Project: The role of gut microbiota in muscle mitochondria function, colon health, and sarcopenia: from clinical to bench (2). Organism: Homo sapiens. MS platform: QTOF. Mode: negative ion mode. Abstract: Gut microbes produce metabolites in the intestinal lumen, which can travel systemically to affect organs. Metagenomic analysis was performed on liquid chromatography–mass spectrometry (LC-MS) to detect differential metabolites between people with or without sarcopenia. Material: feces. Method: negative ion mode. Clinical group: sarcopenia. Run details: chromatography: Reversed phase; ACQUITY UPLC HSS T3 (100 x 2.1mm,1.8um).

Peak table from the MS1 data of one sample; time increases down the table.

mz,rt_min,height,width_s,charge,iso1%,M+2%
197.117,4.25,4.2e2,2,-,-,-
287.148,4.25,3.9e2,2,-,-,-
269.081,4.26,1.1e3,5,-,-,-
455.134,4.26,7.7e2,4,-,-,-
333.945,4.26,5.2e2,2,-,-,-
241.051,4.26,3.8e2,8,-,-,-
271.097,4.26,9.0e2,5,-,-,-
207.066,4.26,6.5e2,2,-,-,-
369.920,4.26,4.1e2,2,-,-,-
378.083,4.27,5.2e2,6,-,-,-
615.282,4.27,4.6e2,3,-,-,-
166.041,4.27,3.8e2,3,-,-,-
447.204,4.27,3.5e2,8,-,-,-
289.905,4.28,1.8e3,3,1,20,72
378.118,4.28,9.1e2,3,-,-,-
195.933,4.28,6.6e2,29,-,-,-
149.010,4.28,6.1e2,3,-,-,-
313.950,4.28,5.6e2,3,-,-,-
351.100,4.28,4.5e2,3,-,-,-
475.964,4.28,4.0e2,2,-,-,-
413.091,4.28,3.4e2,2,-,-,-
315.087,4.29,1.3e3,6,-,-,-
313.071,4.29,9.1e2,6,-,-,-
59.015,4.29,7.2e2,24,-,-,-
310.129,4.29,6.1e2,3,-,-,-
519.219,4.30,9.7e2,6,-,-,-
194.928,4.30,9.6e2,38,-,-,-
317.139,4.30,9.1e2,3,-,-,-
267.065,4.30,8.9e2,5,-,-,-
380.134,4.30,4.9e2,2,-,-,-
385.168,4.31,8.5e2,6,-,-,-
319.129,4.31,8.1e2,6,-,-,-
619.313,4.31,5.4e2,13,-,-,-
257.131,4.31,5.3e2,5,-,-,-
275.141,4.31,4.9e2,5,-,-,-
166.866,4.31,4.5e2,36,-,-,-
617.298,4.31,5.9e2,6,-,-,-
321.006,4.32,4.9e2,40,-,-,-
199.097,4.32,3.2e2,10,-,-,-
120.076,4.33,6.9e2,2,-,-,-
